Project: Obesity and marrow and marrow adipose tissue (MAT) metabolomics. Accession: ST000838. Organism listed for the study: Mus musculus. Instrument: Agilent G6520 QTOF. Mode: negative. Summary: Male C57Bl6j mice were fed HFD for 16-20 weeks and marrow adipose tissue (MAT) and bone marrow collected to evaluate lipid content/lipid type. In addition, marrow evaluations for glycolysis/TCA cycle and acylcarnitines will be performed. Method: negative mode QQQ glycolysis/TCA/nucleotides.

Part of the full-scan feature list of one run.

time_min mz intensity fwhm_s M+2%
0.23 268.903 9.4e2 18 -
0.50 312.907 1.1e3 66 -
0.58 268.903 1.2e3 81 -
0.63 585.345 1.5e3 10 -
0.75 249.116 9.1e2 8 -
0.86 234.924 1.8e3 77 -
1.11 421.229 4.2e3 4 -
1.11 380.979 2.8e3 7 -
1.11 311.171 2.6e3 4 -
1.11 325.185 2.6e3 5 -
1.11 430.975 2.2e3 4 -
1.11 253.219 1.4e3 10 -
1.11 621.322 1.2e3 3 -
1.11 241.221 9.9e2 4 -
1.23 585.345 1.5e3 9 -
1.48 279.234 9.5e2 17 -
1.51 617.268 1.0e3 5 -
1.61 249.033 4.0e3 8 -
1.61 248.044 1.2e3 13 -
1.63 325.021 3.7e3 10 49
1.63 388.133 1.4e3 8 -
1.63 339.036 1.3e3 11 -
1.63 329.093 9.0e2 10 -
1.64 274.053 2.1e3 9 -
1.64 486.253 1.3e3 9 -
1.64 501.262 1.2e3 7 -
1.64 527.274 1.1e3 7 -
1.64 347.090 1.1e3 7 -
1.64 331.107 9.6e2 8 -
1.64 462.271 9.1e2 14 -
1.66 345.090 2.2e3 8 -
1.66 336.900 1.2e3 13 -
1.66 502.259 1.1e3 8 -
1.66 276.050 9.5e2 9 -
1.66 531.291 9.5e2 11 -
1.68 154.947 1.7e3 16 -
1.68 233.927 1.4e3 16 -
1.68 515.282 1.3e3 5 -
1.69 461.270 3.6e3 13 -
1.69 160.842 3.1e3 17 -
1.69 503.274 2.0e3 13 -
1.69 310.903 1.6e3 13 -
1.69 488.278 1.6e3 21 -
1.69 463.265 1.4e3 12 -
1.69 472.251 1.2e3 9 -
1.69 164.836 9.0e2 19 -
1.69 366.888 8.9e2 14 -
1.71 134.894 2.7e3 23 -
1.71 197.809 1.9e3 22 -
1.71 699.343 1.3e3 18 -
1.71 691.333 9.1e2 6 -
1.71 681.342 9.0e2 16 -
1.73 433.297 9.3e2 12 -
1.74 292.893 1.6e3 14 -
1.74 557.252 1.2e3 4 -
1.74 462.263 8.8e2 10 -
1.76 486.247 9.8e2 5 -
1.78 439.176 1.4e3 8 -
1.78 505.267 1.1e3 7 -
1.79 470.257 1.8e3 20 -
1.81 487.282 4.4e3 21 -
1.81 503.261 2.1e3 5 -
1.81 517.262 1.3e3 9 -
1.81 643.301 1.2e3 17 66
1.81 495.218 1.1e3 23 -
1.81 444.243 1.1e3 22 -
1.81 631.287 9.6e2 13 -
1.83 489.276 2.6e3 22 -
1.83 557.243 2.0e3 27 -
1.83 715.336 1.3e3 16 -
1.83 136.891 1.2e3 15 -
1.83 553.253 1.1e3 25 -
1.83 637.330 1.0e3 14 -
1.83 593.274 9.5e2 14 -
1.83 465.222 9.4e2 9 -
1.83 687.310 9.1e2 19 -
1.83 717.337 8.8e2 8 -
1.84 541.247 2.4e3 18 -
1.84 455.180 1.7e3 26 -
1.84 597.274 1.5e3 16 -
1.84 613.279 1.5e3 16 -
1.84 657.304 1.4e3 13 -
1.84 471.216 1.4e3 9 -
1.84 671.317 1.3e3 10 -
1.84 519.239 1.3e3 15 -
1.84 565.285 1.2e3 18 -
1.84 473.237 1.2e3 8 -
1.84 391.197 1.1e3 8 -
1.84 589.264 1.0e3 7 -
1.84 577.263 1.0e3 14 -
1.84 113.061 9.8e2 14 -
1.84 563.275 9.7e2 24 -
1.84 647.292 9.4e2 10 -
1.84 607.307 8.9e2 7 -
1.84 375.186 8.9e2 21 -
1.84 611.287 8.8e2 20 -
1.86 543.237 3.0e3 27 -
1.86 469.199 2.3e3 12 -
1.86 583.264 1.8e3 14 -
1.86 453.194 1.7e3 21 -
1.86 485.217 1.7e3 13 -
1.86 497.218 1.7e3 14 -
1.86 599.271 1.7e3 17 -
1.86 539.243 1.7e3 15 -
1.86 59.014 1.6e3 10 -
1.86 463.221 1.5e3 10 -
1.86 587.266 1.5e3 17 -
1.86 619.273 1.5e3 32 -
1.86 571.255 1.4e3 7 -
1.86 659.302 1.4e3 16 -
1.86 663.337 1.4e3 17 -
1.86 673.315 1.3e3 12 74
1.86 521.252 1.3e3 19 -
1.86 445.207 1.3e3 7 -
1.86 581.286 1.2e3 11 -
1.86 635.325 9.8e2 6 -
1.86 459.213 9.6e2 11 -
1.86 621.308 9.5e2 15 86
1.86 729.352 9.4e2 23 -
1.86 475.248 8.8e2 17 -
1.86 535.248 8.7e2 15 -
1.88 527.236 2.1e3 17 -
1.88 601.269 2.1e3 23 72
1.88 493.234 2.1e3 15 -
1.88 499.213 2.0e3 16 -
1.88 615.278 1.8e3 32 -
1.88 447.227 1.7e3 11 -
1.88 108.997 1.7e3 10 -
1.88 569.259 1.5e3 16 -
1.88 118.904 1.3e3 12 -
1.88 531.255 1.2e3 13 -
1.88 491.255 1.2e3 16 -
1.88 523.256 1.2e3 5 -
1.88 381.142 1.1e3 11 -
1.88 639.310 1.0e3 22 -
1.88 689.321 9.1e2 9 -
1.88 419.207 8.9e2 22 -
1.88 533.265 8.9e2 10 -
1.89 483.207 2.5e3 30 -
1.89 425.165 2.4e3 24 -
1.89 585.267 1.9e3 20 -
1.89 439.181 1.8e3 21 -
1.89 555.252 1.5e3 16 -
1.89 467.211 1.5e3 28 -
1.89 525.244 1.5e3 22 -
1.89 633.286 1.3e3 24 -
1.89 641.301 1.2e3 21 -
1.89 433.214 1.1e3 11 -
1.89 481.211 1.1e3 16 -
1.89 116.909 1.1e3 7 -
1.89 423.183 1.1e3 10 -
1.89 367.134 1.0e3 19 -
1.89 241.107 9.7e2 13 -
1.89 625.294 9.1e2 15 -
1.89 421.192 8.8e2 9 -
1.91 567.270 1.2e3 24 -
1.91 477.234 1.2e3 10 -
1.91 655.311 1.1e3 14 -
1.91 409.172 1.1e3 16 -
1.91 155.071 1.1e3 13 -
1.91 431.214 1.1e3 13 -
1.91 451.215 1.1e3 15 -
1.91 547.256 9.2e2 19 -
1.91 397.161 8.9e2 20 -
1.91 629.279 8.8e2 18 -
1.93 284.269 2.6e3 11 -
1.93 389.183 1.8e3 13 -
1.93 279.234 1.7e3 11 -
1.93 525.237 1.3e3 22 -
1.93 116.072 1.3e3 9 -
1.93 443.182 1.3e3 15 -
1.93 449.223 1.2e3 14 -
1.93 457.196 1.2e3 9 -
1.93 411.171 1.0e3 17 -
1.93 333.157 9.4e2 20 -
1.94 256.237 1.9e3 9 -
1.94 441.176 1.8e3 17 -
1.94 409.168 1.3e3 19 -
1.94 253.217 8.8e2 7 -
1.94 119.035 8.8e2 11 -
1.96 281.250 3.6e3 12 -
2.06 499.203 2.4e3 21 -
2.06 471.204 1.3e3 16 -
2.07 247.043 1.4e3 6 -
2.07 539.250 1.1e3 16 -
2.07 587.255 1.0e3 9 -
2.09 485.213 2.1e3 26 -
2.09 427.176 1.7e3 29 -
2.09 469.208 1.2e3 13 -
2.11 691.305 1.3e3 11 52
2.11 497.216 8.9e2 10 -
2.14 429.184 1.7e3 14 -
2.14 631.282 1.5e3 16 -
2.14 505.228 1.0e3 9 -
2.14 431.191 9.9e2 8 -
2.16 501.212 3.1e3 15 65
2.16 585.341 2.6e3 9 -
2.16 443.175 2.1e3 15 -
2.16 407.191 1.1e3 14 -
2.16 571.247 8.9e2 17 -
2.17 559.250 2.3e3 16 -
2.17 573.240 2.0e3 15 -
2.17 247.041 1.5e3 17 -
2.17 383.147 1.1e3 27 -
2.19 371.150 1.9e3 13 -
2.19 515.206 1.4e3 9 -
2.19 543.247 1.3e3 6 -
2.19 313.109 1.1e3 13 -
2.21 621.319 2.6e3 11 42
2.21 586.347 1.1e3 7 -
2.21 689.316 9.2e2 18 -
2.22 387.148 2.8e3 11 -
2.22 116.929 1.6e3 8 -
2.22 589.256 1.3e3 11 -
2.22 327.120 1.2e3 11 -
2.22 595.287 1.0e3 6 -
2.24 461.184 3.7e3 8 -
2.24 575.248 3.0e3 15 -
2.24 445.186 2.5e3 19 -
2.24 591.252 2.2e3 7 -
2.24 515.215 2.1e3 14 -
2.24 457.190 2.0e3 4 -
2.24 561.251 1.8e3 21 -
2.24 633.284 1.7e3 7 81
2.24 651.288 1.6e3 7 -
2.24 531.227 1.5e3 9 -
2.24 521.233 1.4e3 5 -
2.24 647.280 1.3e3 15 -
2.24 707.322 1.3e3 7 -
2.24 431.181 1.3e3 13 -
2.24 665.287 1.3e3 6 -
2.24 589.245 1.3e3 7 -
2.24 401.153 1.1e3 14 -
2.24 645.287 1.0e3 11 -
2.24 587.265 9.9e2 9 -
2.24 489.216 9.9e2 6 -
2.24 705.318 9.2e2 10 -
2.26 535.224 3.3e3 5 -
2.26 519.220 2.8e3 8 -
2.26 593.259 2.4e3 4 -
2.26 649.289 2.3e3 6 -
2.26 505.217 1.9e3 9 -
2.26 579.257 1.9e3 5 -
2.26 459.186 1.6e3 13 -
2.26 667.301 1.5e3 5 -
2.26 403.171 1.5e3 6 -
2.26 475.197 1.3e3 6 -
2.26 723.324 1.2e3 5 -
2.26 477.209 1.1e3 9 -
2.32 487.284 1.2e3 14 -
2.32 227.201 1.1e3 8 -
2.44 421.228 2.5e4 7 9
2.51 293.179 1.6e3 7 -
2.56 279.164 1.0e3 8 -
2.57 339.200 3.5e3 9 -
2.59 312.909 1.0e3 13 -
2.61 265.149 3.4e3 7 -
2.62 325.186 9.9e3 8 -
2.64 283.069 1.4e3 7 -
2.67 311.170 1.0e4 8 9
2.67 208.935 3.6e3 133 -
2.70 207.070 1.6e3 128 -
2.72 311.295 1.0e3 11 -
2.74 297.153 2.7e3 7 -
2.79 116.072 1.1e3 51 -
2.82 322.168 1.4e3 8 -
2.84 258.922 9.7e2 93 -
2.85 283.265 4.3e4 13 3
2.90 281.250 9.0e3 16 -
2.90 269.249 1.7e3 15 -
2.92 279.234 2.4e3 180 -
2.95 251.097 2.5e3 10 -
2.95 233.925 8.8e2 33 -
2.97 128.036 4.0e3 68 -
2.97 249.033 1.4e3 6 -
3.00 255.234 3.0e4 18 3
3.02 247.042 3.4e3 67 -
3.04 253.218 1.8e3 33 -
3.04 292.891 8.8e2 39 -
3.09 119.036 1.1e3 62 -
3.15 241.218 1.5e3 18 -
3.17 227.202 2.9e3 17 -
3.22 364.890 9.1e2 80 -
3.27 277.145 1.2e3 94 -
3.27 233.924 9.4e2 10 -
3.30 245.044 1.8e3 41 -
3.38 403.199 1.4e3 21 -
3.42 175.044 2.8e3 112 -
3.45 199.171 3.9e3 12 -
3.48 477.236 9.4e2 27 -
3.50 419.195 9.5e2 13 -
3.52 288.910 1.8e3 189 -
3.55 292.893 8.8e2 21 -
3.57 210.933 1.7e3 167 -
3.58 249.032 1.8e3 17 -
3.60 172.958 1.8e3 133 -
3.65 293.178 1.3e3 17 -
3.65 234.923 9.8e2 42 -
3.96 249.032 1.7e3 11 -
4.00 258.923 8.8e2 23 -
4.01 289.131 1.3e3 23 -
4.05 234.924 9.1e2 35 -
4.11 233.925 9.9e2 92 -
4.51 282.253 9.3e2 92 -
4.68 292.893 9.8e2 23 -
4.69 249.031 1.3e3 25 -
4.74 364.891 1.1e3 51 -
4.78 325.020 8.8e2 24 -
4.94 234.921 8.7e2 9 -
5.04 210.931 1.5e3 6 -
5.19 253.218 1.1e3 22 -
5.32 245.104 9.7e2 8 -
5.56 364.889 1.1e3 41 -
5.66 253.218 9.5e2 56 -
5.67 292.891 9.3e2 12 -
6.55 210.933 1.3e3 20 -
6.57 249.034 1.6e3 11 -
6.77 249.031 1.3e3 8 -
6.95 249.032 1.3e3 11 -
7.50 249.033 1.3e3 9 -
7.53 253.218 9.6e2 41 -
7.53 282.253 9.2e2 96 -
7.91 207.070 9.6e2 59 -
8.04 172.960 9.3e2 16 -
8.24 249.031 1.5e3 7 -
8.29 277.145 9.3e2 57 -
8.57 325.019 1.3e3 37 -
8.66 249.033 1.6e3 18 -
9.17 249.031 1.4e3 15 -
9.42 955.974 1.8e3 7 -
9.44 247.042 5.5e3 198 -
9.44 227.202 9.1e2 16 -
9.44 585.344 9.1e2 36 -
9.47 210.934 1.8e3 11 -
9.52 249.112 1.0e3 9 -
9.54 327.019 1.2e3 23 -
9.54 268.804 8.8e2 6 -
9.60 59.014 1.2e3 4 -
9.65 287.913 9.9e2 30 -
9.73 175.044 4.1e3 384 -
9.80 249.976 1.4e3 31 -
9.95 312.906 9.1e2 28 -
10.03 268.903 1.0e3 63 -
10.12 284.271 1.0e3 4 -
10.15 164.837 9.0e2 32 -
10.22 421.227 1.2e3 8 -
10.22 585.345 1.0e3 18 -
10.22 311.171 9.1e2 6 -
10.25 199.806 9.1e2 46 -
10.28 274.053 1.7e3 211 -
10.30 207.070 2.2e3 76 -
10.56 92.928 1.1e3 21 -
10.58 253.220 9.3e2 32 -
10.60 284.270 1.2e3 69 -
10.60 248.046 9.2e2 74 -
10.68 195.812 1.5e3 85 -
10.68 312.908 9.2e2 34 -
10.75 207.070 1.7e3 199 -
10.75 227.203 9.1e2 20 -
10.78 268.902 9.7e2 9 -
10.81 327.018 1.4e3 79 -
10.88 325.186 1.5e3 4 -
10.88 268.905 1.1e3 6 -
10.98 249.976 2.0e3 59 -
10.99 345.093 1.4e3 58 -
11.04 258.922 1.5e3 190 -
11.08 421.228 1.6e3 9 -
11.08 311.170 1.4e3 6 -
11.08 253.219 9.7e2 18 -
11.08 430.978 9.4e2 10 -
11.14 136.892 9.2e2 29 -
11.19 199.805 1.0e3 85 -
11.31 461.270 9.6e2 40 -
11.34 134.895 2.1e3 304 -
11.46 345.091 1.5e3 110 -
11.51 366.889 9.4e2 45 -
11.58 489.276 9.5e2 19 -
11.62 287.910 1.1e3 14 -
11.66 336.900 1.2e3 132 -
12.04 312.907 1.0e3 81 -
12.16 325.020 3.0e3 393 -
12.24 327.018 1.5e3 90 -
12.29 199.805 1.1e3 30 -
12.35 326.024 9.7e2 21 -
12.35 472.252 8.8e2 17 -
12.37 461.270 1.6e3 63 -
12.44 339.036 1.5e3 280 -
12.54 325.183 9.2e2 9 -
12.60 258.924 1.0e3 10 -
12.64 346.877 1.1e3 58 -
12.69 284.269 1.4e3 159 -
12.75 348.874 8.9e2 26 -
12.79 488.280 9.9e2 32 -
12.98 258.922 1.3e3 27 -
13.18 327.018 1.6e3 188 -
13.18 336.900 1.3e3 97 -
13.20 270.898 9.3e2 18 -
13.30 256.238 1.4e3 269 -
13.37 249.976 2.6e3 463 -
13.42 258.922 1.3e3 26 -
